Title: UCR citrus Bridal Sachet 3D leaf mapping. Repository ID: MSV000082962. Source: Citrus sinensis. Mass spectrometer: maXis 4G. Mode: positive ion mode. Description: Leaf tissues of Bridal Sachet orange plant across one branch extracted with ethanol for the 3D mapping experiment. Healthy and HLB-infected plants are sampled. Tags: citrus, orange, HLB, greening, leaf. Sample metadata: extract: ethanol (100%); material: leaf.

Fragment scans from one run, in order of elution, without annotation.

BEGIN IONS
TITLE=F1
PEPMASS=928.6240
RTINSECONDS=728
928.616 100
133.082 17
757.468 15
758.477 15
121.062 12
277.215 11
233.192 10
759.453 9
669.435 8
320.157 7
END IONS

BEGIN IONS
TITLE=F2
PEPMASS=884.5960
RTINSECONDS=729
884.597 100
233.190 25
277.217 17
133.084 15
867.564 14
89.057 12
713.443 12
868.577 11
175.095 10
177.112 7
END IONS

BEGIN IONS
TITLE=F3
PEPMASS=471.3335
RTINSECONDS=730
471.337 100
277.215 58
121.063 51
133.083 46
177.112 42
359.205 42
315.177 26
165.090 24
233.188 22
89.058 20
END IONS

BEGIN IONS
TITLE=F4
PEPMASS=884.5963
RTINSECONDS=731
884.596 100
277.217 15
233.190 14
89.056 11
714.452 10
867.571 10
713.456 7
133.084 6
147.079 6
868.585 5
END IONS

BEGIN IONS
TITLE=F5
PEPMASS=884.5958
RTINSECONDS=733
884.594 100
233.190 31
277.217 28
713.453 28
867.567 20
121.062 14
89.056 13
868.566 13
177.109 12
714.451 8
END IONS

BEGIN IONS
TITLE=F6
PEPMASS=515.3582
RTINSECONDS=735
515.362 100
133.085 71
89.056 54
403.235 40
277.215 35
165.090 26
508.836 26
404.242 23
471.348 21
359.211 18
END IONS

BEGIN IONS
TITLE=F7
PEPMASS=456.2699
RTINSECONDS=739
456.270 100
326.213 11
175.092 8
277.211 7
188.104 7
199.130 7
287.146 7
213.116 6
439.242 6
279.162 6
END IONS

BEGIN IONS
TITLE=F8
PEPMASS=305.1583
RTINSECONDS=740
305.156 100
303.146 18
212.221 5
244.114 5
91.052 4
288.106 2
END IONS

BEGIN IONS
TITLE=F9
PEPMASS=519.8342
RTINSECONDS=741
133.085 100
89.056 58
188.102 57
177.113 42
517.382 40
511.312 37
503.316 34
243.155 33
509.355 30
87.039 30
END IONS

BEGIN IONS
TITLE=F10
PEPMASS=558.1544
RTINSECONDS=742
558.158 100
555.318 16
375.099 15
233.192 14
373.114 13
302.061 13
177.114 13
299.074 12
374.112 11
223.063 11
END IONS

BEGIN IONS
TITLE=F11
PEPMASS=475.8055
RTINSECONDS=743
188.104 100
121.063 88
467.299 76
459.291 71
89.056 62
147.079 57
133.085 47
451.235 47
298.164 46
307.107 45
END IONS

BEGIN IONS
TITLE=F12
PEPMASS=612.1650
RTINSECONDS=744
299.063 100
225.042 68
297.084 68
355.070 68
223.065 67
356.070 28
300.064 26
285.008 24
298.083 19
224.064 16
END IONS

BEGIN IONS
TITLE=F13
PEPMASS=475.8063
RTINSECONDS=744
459.276 100
133.084 72
411.224 68
467.797 52
89.058 36
304.200 35
175.093 32
475.809 31
365.230 28
411.734 26
END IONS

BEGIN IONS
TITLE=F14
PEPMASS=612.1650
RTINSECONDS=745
299.064 100
223.063 77
297.085 76
355.072 74
225.044 72
300.064 34
298.085 28
356.074 27
371.103 26
301.063 22
END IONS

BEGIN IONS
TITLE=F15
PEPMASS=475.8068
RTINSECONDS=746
467.296 100
133.083 79
464.825 66
411.227 58
177.113 54
467.803 50
475.808 47
233.190 45
411.732 45
408.749 37
END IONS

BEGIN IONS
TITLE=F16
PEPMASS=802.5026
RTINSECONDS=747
802.502 100
798.547 14
799.539 7
669.418 5
800.543 5
243.122 4
507.276 3
287.144 3
463.256 3
567.302 3
END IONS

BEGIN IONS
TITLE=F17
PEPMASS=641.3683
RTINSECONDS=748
641.366 100
639.372 20
637.887 3
625.377 3
97.990 3
299.058 3
307.002 3
403.735 3
167.066 3
548.898 3
END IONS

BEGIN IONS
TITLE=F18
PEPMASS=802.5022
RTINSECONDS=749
802.504 100
798.551 11
669.418 4
799.555 4
479.244 3
729.419 3
199.090 3
375.203 3
435.218 3
523.273 2
END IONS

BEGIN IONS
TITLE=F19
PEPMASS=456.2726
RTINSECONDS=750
456.272 100
188.106 15
233.189 13
445.781 13
407.210 11
391.189 10
121.063 9
389.211 9
182.089 8
350.705 7
END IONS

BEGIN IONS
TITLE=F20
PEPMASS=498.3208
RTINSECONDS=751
495.322 100
496.322 28
133.085 8
177.109 8
221.141 8
495.252 7
304.208 6
232.088 6
494.323 6
254.146 6
END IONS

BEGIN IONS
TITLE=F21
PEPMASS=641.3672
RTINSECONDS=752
641.371 100
639.370 23
599.029 5
321.247 4
551.129 4
168.043 4
132.984 3
322.795 3
427.329 3
639.439 3
END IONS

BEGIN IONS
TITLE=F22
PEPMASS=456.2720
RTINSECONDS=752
456.270 100
389.223 15
89.056 13
445.815 9
277.219 8
254.154 7
453.792 6
226.121 6
277.193 6
453.912 6
END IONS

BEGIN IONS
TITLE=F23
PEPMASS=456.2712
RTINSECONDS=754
456.272 100
389.218 14
454.296 12
113.129 9
133.082 9
370.249 8
188.091 7
408.210 7
329.162 7
445.283 7
END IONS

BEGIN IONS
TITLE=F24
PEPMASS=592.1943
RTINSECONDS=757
225.041 100
575.176 94
299.064 82
577.160 61
590.397 55
223.063 51
284.816 42
300.056 42
589.500 42
147.080 40
END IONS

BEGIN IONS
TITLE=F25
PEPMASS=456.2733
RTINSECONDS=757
456.271 100
389.216 14
144.078 10
445.781 9
232.126 7
363.181 6
133.084 6
277.243 6
254.140 5
277.215 5
END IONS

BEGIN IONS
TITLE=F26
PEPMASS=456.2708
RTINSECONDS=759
456.274 100
133.088 14
210.117 14
453.298 12
430.520 11
284.814 10
451.239 10
383.270 9
182.104 8
188.101 8
END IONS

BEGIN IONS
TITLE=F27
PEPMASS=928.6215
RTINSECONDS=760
928.620 100
757.470 66
233.190 32
277.217 21
758.470 21
133.086 15
89.054 11
759.473 11
87.039 10
234.195 9
END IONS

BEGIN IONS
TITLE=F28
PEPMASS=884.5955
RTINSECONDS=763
884.597 100
713.445 34
133.083 20
233.191 13
277.213 13
89.054 9
867.556 9
868.574 7
121.066 6
715.457 6
END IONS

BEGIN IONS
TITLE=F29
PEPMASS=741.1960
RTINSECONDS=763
299.062 100
239.097 43
503.108 37
429.092 33
359.032 30
225.045 29
167.054 28
281.053 22
415.039 20
504.110 19
END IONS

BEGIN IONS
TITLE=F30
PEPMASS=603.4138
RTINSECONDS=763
603.415 100
277.216 75
121.063 68
491.289 49
133.086 47
177.111 43
89.056 35
447.254 33
209.112 32
309.189 27
END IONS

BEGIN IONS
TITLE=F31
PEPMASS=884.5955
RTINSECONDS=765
884.597 100
713.444 46
89.055 29
714.454 28
233.192 19
133.085 19
277.219 17
867.568 12
567.295 7
715.456 6
END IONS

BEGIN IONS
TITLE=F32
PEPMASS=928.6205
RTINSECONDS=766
928.620 100
757.470 39
758.470 21
278.219 13
759.473 12
277.217 11
233.194 8
177.111 7
253.145 7
89.055 6
END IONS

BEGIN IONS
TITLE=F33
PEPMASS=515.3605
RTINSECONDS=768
89.058 100
403.236 70
233.189 64
277.221 59
121.065 51
177.113 49
221.141 44
133.088 42
278.222 38
165.092 36
END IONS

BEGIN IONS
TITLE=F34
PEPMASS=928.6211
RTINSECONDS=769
928.620 100
757.473 63
758.479 30
759.479 15
133.083 14
233.186 12
911.591 12
277.219 11
669.415 7
238.961 6
END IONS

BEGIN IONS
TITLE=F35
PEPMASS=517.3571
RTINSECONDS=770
517.357 100
177.110 89
277.217 81
515.348 78
133.079 73
508.839 70
403.230 69
233.190 61
89.053 55
509.340 55
END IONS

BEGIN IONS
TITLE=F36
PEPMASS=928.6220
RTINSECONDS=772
928.622 100
757.470 49
758.476 31
759.472 17
233.193 16
277.218 9
912.608 8
177.107 7
133.082 7
278.215 7
END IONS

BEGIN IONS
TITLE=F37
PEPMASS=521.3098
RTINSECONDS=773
521.309 100
503.307 30
133.085 28
290.828 24
455.256 19
233.188 16
495.259 13
511.309 12
190.911 12
209.125 12
END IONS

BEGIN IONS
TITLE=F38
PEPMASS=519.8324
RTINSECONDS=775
511.319 100
133.086 98
89.055 83
511.828 67
508.849 63
277.216 61
175.098 58
232.130 57
221.140 57
519.836 54
END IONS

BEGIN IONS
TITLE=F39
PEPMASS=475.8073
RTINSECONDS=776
459.282 100
89.056 66
210.119 66
467.292 64
177.114 46
304.198 44
411.226 42
277.217 41
232.133 38
473.325 38
END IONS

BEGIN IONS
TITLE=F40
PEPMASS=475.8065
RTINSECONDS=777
89.056 100
459.279 45
276.158 42
177.114 38
411.230 35
165.090 34
133.084 33
467.796 33
467.291 27
254.144 25
END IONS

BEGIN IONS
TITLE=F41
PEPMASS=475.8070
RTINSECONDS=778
459.275 100
89.057 68
411.239 68
188.100 59
277.218 57
177.112 50
411.730 50
464.817 48
467.294 47
166.090 44
END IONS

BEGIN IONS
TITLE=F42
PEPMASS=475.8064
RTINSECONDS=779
459.286 100
277.215 73
89.055 72
411.224 60
467.298 58
234.202 57
133.082 50
121.064 50
177.113 50
221.140 47
END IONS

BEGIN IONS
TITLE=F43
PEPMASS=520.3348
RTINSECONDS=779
520.341 100
89.055 80
503.316 73
133.085 68
509.342 68
190.905 67
511.320 67
508.833 67
144.080 65
243.153 59
END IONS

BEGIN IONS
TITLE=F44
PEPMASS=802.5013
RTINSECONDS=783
802.500 100
798.544 8
799.561 7
567.297 4
669.421 4
215.088 3
479.244 3
89.054 3
199.096 2
797.548 2
END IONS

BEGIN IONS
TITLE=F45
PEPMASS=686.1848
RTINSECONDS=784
225.043 100
299.063 97
223.064 92
371.104 88
355.072 87
686.184 56
297.085 42
356.072 39
372.108 37
429.090 37
END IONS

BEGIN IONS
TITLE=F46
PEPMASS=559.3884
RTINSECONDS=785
559.390 100
277.219 69
209.119 38
147.081 23
321.232 23
283.155 22
315.180 22
133.085 21
233.195 20
122.069 19
END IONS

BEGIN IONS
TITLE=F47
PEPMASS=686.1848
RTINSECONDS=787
225.043 100
355.072 99
299.063 90
371.104 86
223.065 58
285.012 50
372.106 40
297.085 33
300.066 32
356.073 31
END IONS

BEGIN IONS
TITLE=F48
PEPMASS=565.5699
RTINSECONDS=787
565.571 100
310.314 77
282.281 72
311.318 28
299.308 19
281.298 18
309.327 17
283.284 15
327.339 13
563.861 5
END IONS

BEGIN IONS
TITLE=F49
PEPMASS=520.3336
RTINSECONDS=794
121.062 100
520.339 83
133.083 77
188.104 67
221.141 60
508.838 55
232.223 42
456.764 42
346.250 39
509.867 39
END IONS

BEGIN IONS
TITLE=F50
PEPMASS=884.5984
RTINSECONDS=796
884.594 100
713.448 58
714.454 35
233.191 24
89.056 17
277.216 16
867.585 12
234.199 12
177.111 9
133.082 7
END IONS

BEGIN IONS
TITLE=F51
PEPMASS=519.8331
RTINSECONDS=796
133.084 100
519.831 99
89.056 85
232.129 66
455.256 64
121.061 62
517.366 55
370.229 54
503.314 52
508.843 50
END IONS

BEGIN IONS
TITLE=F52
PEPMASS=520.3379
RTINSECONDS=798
520.340 100
277.220 78
517.356 76
190.904 59
503.315 55
518.406 54
221.135 50
504.306 43
121.062 41
184.891 41
END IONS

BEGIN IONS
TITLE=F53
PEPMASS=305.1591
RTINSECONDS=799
305.160 100
303.148 11
288.163 2
213.053 2
302.320 2
END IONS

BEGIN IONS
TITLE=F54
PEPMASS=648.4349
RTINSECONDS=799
648.436 100
277.217 42
581.371 40
233.189 33
321.249 24
221.136 22
361.236 21
89.058 20
479.284 19
87.038 19
END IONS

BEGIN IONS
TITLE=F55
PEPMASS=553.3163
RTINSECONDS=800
553.319 100
551.316 37
550.629 15
551.632 8
191.904 5
129.983 4
247.901 4
551.268 4
519.812 4
500.305 4
END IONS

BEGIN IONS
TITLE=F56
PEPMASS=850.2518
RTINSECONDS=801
371.104 100
355.071 97
299.063 89
285.011 61
225.042 55
359.030 52
445.123 49
846.528 48
372.105 44
356.072 38
END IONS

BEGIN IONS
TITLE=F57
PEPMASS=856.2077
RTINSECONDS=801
856.211 100
373.100 80
299.064 77
371.103 59
357.070 57
372.103 51
447.121 51
355.071 47
356.073 46
225.044 44
END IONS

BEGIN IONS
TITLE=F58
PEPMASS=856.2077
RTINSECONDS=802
856.205 100
357.069 86
355.072 81
373.101 80
299.064 73
371.102 62
225.045 53
356.066 51
447.119 46
223.064 41
END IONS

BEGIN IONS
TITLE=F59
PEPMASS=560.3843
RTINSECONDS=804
560.384 100
277.213 23
552.867 22
447.266 21
282.280 17
233.192 16
133.076 13
177.109 12
93.068 11
89.050 10
END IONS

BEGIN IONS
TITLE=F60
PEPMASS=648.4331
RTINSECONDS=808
648.438 100
277.219 33
645.375 17
177.114 14
89.057 13
582.368 13
567.170 12
581.356 11
205.106 11
511.321 9
END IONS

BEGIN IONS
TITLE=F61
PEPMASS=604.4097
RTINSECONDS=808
604.407 100
233.184 51
133.085 48
277.219 32
165.088 29
177.110 29
537.357 23
147.079 22
559.388 22
233.156 19
END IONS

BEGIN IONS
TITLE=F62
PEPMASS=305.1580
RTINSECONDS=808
305.156 100
303.145 11
212.232 3
176.978 3
80.942 2
300.151 2
138.904 2
213.235 1
END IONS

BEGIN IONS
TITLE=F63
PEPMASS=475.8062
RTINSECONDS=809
89.056 100
475.810 53
467.290 51
459.286 50
304.193 43
277.215 38
133.077 38
411.232 34
411.741 28
460.290 27
END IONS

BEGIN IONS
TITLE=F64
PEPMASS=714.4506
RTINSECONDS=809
714.451 100
711.496 3
710.493 3
287.149 3
463.260 3
375.203 2
479.246 2
641.345 2
199.093 2
END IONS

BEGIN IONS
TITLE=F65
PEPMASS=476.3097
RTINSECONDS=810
476.313 100
459.288 99
409.251 85
411.233 65
133.083 59
233.187 57
465.316 53
188.108 48
175.092 44
232.126 42
END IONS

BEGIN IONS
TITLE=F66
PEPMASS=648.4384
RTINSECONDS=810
648.434 100
133.084 54
581.373 33
233.191 24
277.223 21
243.149 14
121.063 14
644.373 14
582.383 13
225.038 13
END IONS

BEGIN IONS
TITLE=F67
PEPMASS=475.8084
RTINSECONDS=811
459.285 100
475.807 91
133.083 75
166.090 67
408.746 54
411.235 49
467.792 49
277.213 46
177.113 45
304.205 43
END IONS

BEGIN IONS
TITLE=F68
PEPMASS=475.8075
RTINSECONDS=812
459.283 100
89.057 75
407.208 50
133.085 48
473.339 47
277.220 44
210.118 41
467.298 32
177.116 31
467.796 31
END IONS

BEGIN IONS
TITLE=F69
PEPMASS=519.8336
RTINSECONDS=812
190.901 100
517.362 88
503.308 87
455.252 83
508.836 78
452.787 75
517.849 74
511.824 73
177.113 71
519.835 69
END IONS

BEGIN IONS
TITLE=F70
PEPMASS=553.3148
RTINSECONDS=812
553.318 100
551.323 39
550.630 11
493.321 6
522.312 6
252.886 6
494.389 5
155.072 4
208.888 4
89.056 4
END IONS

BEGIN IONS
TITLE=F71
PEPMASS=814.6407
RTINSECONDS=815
283.264 100
814.648 97
284.270 25
233.193 21
757.478 14
758.467 9
277.214 9
285.273 8
437.336 7
453.307 7
END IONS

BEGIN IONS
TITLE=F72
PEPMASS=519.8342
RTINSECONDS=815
133.083 100
503.309 72
165.088 70
511.838 48
519.832 48
121.063 44
89.058 41
188.103 40
517.362 36
517.389 35
END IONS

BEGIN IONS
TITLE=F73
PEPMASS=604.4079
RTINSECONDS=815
604.409 100
133.085 25
277.216 25
177.112 17
537.343 16
278.220 12
601.895 12
538.335 11
209.113 11
163.006 10
END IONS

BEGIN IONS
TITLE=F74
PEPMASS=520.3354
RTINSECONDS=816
520.339 100
89.055 87
503.332 64
449.287 60
503.301 59
511.314 59
221.135 48
509.345 45
276.156 45
455.250 45
END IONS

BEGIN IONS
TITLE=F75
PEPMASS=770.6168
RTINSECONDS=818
283.264 100
770.614 58
284.268 20
713.462 5
233.194 5
165.091 3
122.069 3
226.964 3
518.076 3
278.178 3
END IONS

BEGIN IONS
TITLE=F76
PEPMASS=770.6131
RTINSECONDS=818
283.266 100
770.614 38
284.273 11
713.446 9
278.215 4
714.463 3
121.068 2
231.184 2
493.349 2
714.428 2
END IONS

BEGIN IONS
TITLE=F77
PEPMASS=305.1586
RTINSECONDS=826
305.158 100
303.143 9
80.944 4
289.125 2
231.084 2
201.048 1
END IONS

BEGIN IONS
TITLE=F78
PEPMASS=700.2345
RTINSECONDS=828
371.101 100
299.063 100
225.043 68
355.070 60
372.101 49
285.010 43
223.063 41
445.118 39
359.031 39
356.069 28
END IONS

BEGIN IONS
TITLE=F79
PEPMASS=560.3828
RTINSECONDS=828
560.381 100
277.217 45
233.191 29
557.496 26
282.279 25
414.789 25
89.057 22
493.319 22
275.233 22
133.076 22
END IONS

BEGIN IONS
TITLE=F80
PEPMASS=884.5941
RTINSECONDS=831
884.592 100
713.447 36
233.190 19
714.454 15
277.218 13
234.193 11
133.083 11
715.457 8
121.063 7
89.058 6
END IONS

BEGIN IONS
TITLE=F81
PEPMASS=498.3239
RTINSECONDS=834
495.323 100
496.325 21
486.833 8
89.056 6
489.798 5
177.116 5
133.083 5
489.305 5
494.325 4
226.952 4
END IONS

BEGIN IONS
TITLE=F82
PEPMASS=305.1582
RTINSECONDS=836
305.159 100
303.138 11
280.983 3
212.230 3
150.931 2
285.145 2
162.990 2
219.176 2
END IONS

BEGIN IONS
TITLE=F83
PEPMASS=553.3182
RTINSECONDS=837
553.319 100
551.320 44
550.628 22
551.631 8
375.188 5
190.902 5
298.359 4
550.392 4
198.047 4
522.315 4
END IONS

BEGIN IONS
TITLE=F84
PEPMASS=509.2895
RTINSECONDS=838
509.291 100
507.292 55
449.289 15
370.906 10
489.802 9
216.927 8
129.985 7
261.114 7
441.742 7
80.943 6
END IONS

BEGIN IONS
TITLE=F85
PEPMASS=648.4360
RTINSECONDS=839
581.364 100
648.436 86
133.083 31
233.190 31
645.374 29
193.123 28
277.235 27
582.373 27
200.953 18
566.830 18
END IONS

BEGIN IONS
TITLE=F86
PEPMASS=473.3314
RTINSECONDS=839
89.056 100
133.087 100
177.114 98
277.220 96
233.190 88
188.104 67
459.277 66
411.237 65
304.207 57
471.328 57
END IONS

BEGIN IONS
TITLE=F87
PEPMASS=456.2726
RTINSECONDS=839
456.273 100
165.086 14
178.122 14
80.945 12
177.108 11
389.217 11
107.067 9
188.106 9
233.191 9
232.134 9
END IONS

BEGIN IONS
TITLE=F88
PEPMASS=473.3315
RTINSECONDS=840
89.057 100
233.193 73
459.281 69
177.111 65
471.341 48
277.216 45
467.296 42
359.209 40
165.089 30
254.144 30
END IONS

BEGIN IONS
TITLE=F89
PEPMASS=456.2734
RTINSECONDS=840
456.272 100
389.218 20
453.221 12
407.199 10
133.085 9
292.159 6
326.199 6
454.690 6
264.857 6
210.118 6
END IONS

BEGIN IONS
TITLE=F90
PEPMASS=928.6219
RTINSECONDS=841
371.103 100
355.073 95
299.062 76
285.011 69
225.044 50
372.105 49
359.030 45
928.625 39
445.118 34
356.072 34
END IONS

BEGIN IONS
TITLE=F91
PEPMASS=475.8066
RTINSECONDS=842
133.086 100
89.055 75
459.282 64
467.302 46
166.092 40
475.808 39
177.113 33
411.232 33
232.130 28
277.222 28
END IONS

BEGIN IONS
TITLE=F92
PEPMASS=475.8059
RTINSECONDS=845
467.290 100
411.238 93
133.086 76
459.294 72
459.274 71
121.062 68
282.184 55
408.767 54
177.111 46
165.087 43
END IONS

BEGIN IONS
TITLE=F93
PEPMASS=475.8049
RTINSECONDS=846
411.231 100
89.055 78
177.110 68
133.086 66
459.280 49
475.806 39
411.734 35
210.118 30
165.089 29
166.089 29
END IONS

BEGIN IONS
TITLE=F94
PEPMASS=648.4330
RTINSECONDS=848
581.371 100
648.438 92
233.189 53
277.220 37
645.377 34
177.110 26
635.396 24
478.285 18
221.826 17
133.089 17
END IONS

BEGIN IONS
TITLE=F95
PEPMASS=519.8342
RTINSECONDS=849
133.086 100
511.315 93
455.259 76
455.751 68
517.352 63
177.110 60
508.835 57
282.686 56
453.279 53
503.315 53
END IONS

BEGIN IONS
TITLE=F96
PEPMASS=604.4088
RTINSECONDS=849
604.403 100
133.084 21
537.345 17
205.110 15
233.184 13
541.328 10
226.950 10
89.054 10
587.376 9
365.262 8
END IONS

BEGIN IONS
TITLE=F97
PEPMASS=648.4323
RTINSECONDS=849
648.436 100
581.367 64
277.216 28
210.115 17
645.376 15
645.346 13
121.062 11
635.372 11
277.064 10
316.195 9
END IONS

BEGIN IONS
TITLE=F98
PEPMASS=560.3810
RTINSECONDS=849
560.389 100
133.081 56
221.139 50
493.311 46
89.057 34
558.810 29
233.185 26
552.862 24
177.111 24
276.187 20
END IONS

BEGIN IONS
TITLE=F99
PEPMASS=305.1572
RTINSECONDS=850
305.158 100
303.144 9
151.130 2
138.909 2
212.239 2
238.050 1
302.947 1
140.902 1
301.876 1
263.017 1
END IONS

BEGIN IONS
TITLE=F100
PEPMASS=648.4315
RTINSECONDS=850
648.436 100
581.360 35
133.084 18
89.055 17
645.381 13
277.219 12
582.374 11
449.284 10
234.195 9
233.190 8
END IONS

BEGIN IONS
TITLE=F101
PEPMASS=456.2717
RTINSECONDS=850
456.274 100
147.077 10
423.269 8
303.148 8
177.109 7
232.130 7
326.210 6
89.049 6
371.185 6
331.171 6
END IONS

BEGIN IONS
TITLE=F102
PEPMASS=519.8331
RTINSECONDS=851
89.056 100
509.338 70
133.083 59
508.842 52
177.114 48
452.781 47
216.922 40
166.087 37
453.272 36
210.117 36
END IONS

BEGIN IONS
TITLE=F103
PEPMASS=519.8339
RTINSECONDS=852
133.083 100
508.841 53
188.102 52
277.219 48
177.111 46
254.144 46
452.775 45
504.310 43
511.313 41
276.151 41
END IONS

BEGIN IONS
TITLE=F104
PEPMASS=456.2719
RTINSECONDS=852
456.268 100
363.178 8
454.306 8
232.100 8
453.307 7
445.283 7
451.229 6
133.083 6
89.053 5
446.283 5
END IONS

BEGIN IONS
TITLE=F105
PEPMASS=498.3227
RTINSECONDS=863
495.324 100
496.326 22
493.315 9
89.056 7
494.321 7
147.078 6
226.952 6
433.244 6
431.262 6
232.128 4
END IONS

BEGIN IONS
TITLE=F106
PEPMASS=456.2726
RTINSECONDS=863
456.274 100
389.214 9
233.189 8
188.104 6
232.132 6
451.235 6
166.089 5
390.214 5
326.211 5
348.218 5
END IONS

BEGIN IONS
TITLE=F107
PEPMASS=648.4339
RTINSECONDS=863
648.438 100
581.373 83
277.219 36
582.376 33
233.194 24
645.374 24
481.264 20
516.801 20
583.383 19
300.938 18
END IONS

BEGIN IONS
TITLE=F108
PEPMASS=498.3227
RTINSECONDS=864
495.322 100
496.322 22
133.085 11
226.953 7
277.216 6
188.103 5
489.306 5
177.108 5
494.313 5
165.092 4
END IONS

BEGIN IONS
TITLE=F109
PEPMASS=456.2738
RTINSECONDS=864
456.274 100
389.223 21
445.282 14
419.230 12
121.063 9
359.229 9
277.221 8
242.145 7
276.160 7
113.134 7
END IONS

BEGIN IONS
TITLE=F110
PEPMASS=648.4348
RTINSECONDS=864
648.435 100
581.372 73
133.085 23
277.218 18
121.063 16
618.449 11
360.256 10
481.252 10
138.051 8
243.151 8
END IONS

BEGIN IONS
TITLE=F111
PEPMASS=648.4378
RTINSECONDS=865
648.438 100
581.370 35
582.379 24
133.084 16
233.190 10
163.077 9
252.879 8
191.115 8
215.147 8
149.067 8
END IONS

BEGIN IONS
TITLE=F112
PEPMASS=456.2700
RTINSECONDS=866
456.272 100
133.085 14
445.783 11
389.218 10
277.227 9
233.191 8
233.139 8
137.020 7
218.928 7
175.093 7
END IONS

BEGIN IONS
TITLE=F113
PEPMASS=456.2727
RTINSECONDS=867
456.270 100
89.056 23
445.276 18
326.209 15
233.193 12
210.115 11
389.217 10
165.084 9
121.057 9
282.181 9
END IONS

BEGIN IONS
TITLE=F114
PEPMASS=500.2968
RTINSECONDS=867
500.299 100
226.949 29
498.313 19
166.090 16
90.973 16
497.806 13
433.751 11
177.111 10
294.936 10
254.145 10
END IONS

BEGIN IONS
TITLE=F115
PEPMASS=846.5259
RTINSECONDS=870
846.528 100
842.568 13
713.441 7
843.570 6
311.297 5
523.269 5
419.227 4
246.108 4
271.152 4
234.192 4
END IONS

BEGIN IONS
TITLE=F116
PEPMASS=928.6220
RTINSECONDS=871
928.622 100
277.217 18
233.191 18
757.470 18
89.056 9
87.040 7
802.481 7
911.592 7
133.084 7
801.498 7
END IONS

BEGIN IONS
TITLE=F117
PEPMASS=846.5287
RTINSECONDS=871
846.529 100
842.573 11
713.445 11
595.326 4
89.059 4
311.299 4
843.683 4
611.322 3
419.220 3
567.316 3
END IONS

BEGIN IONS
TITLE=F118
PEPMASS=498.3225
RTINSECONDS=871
495.322 100
496.327 26
226.953 14
494.324 10
90.973 8
177.115 7
233.191 7
489.808 7
121.062 7
430.760 7
END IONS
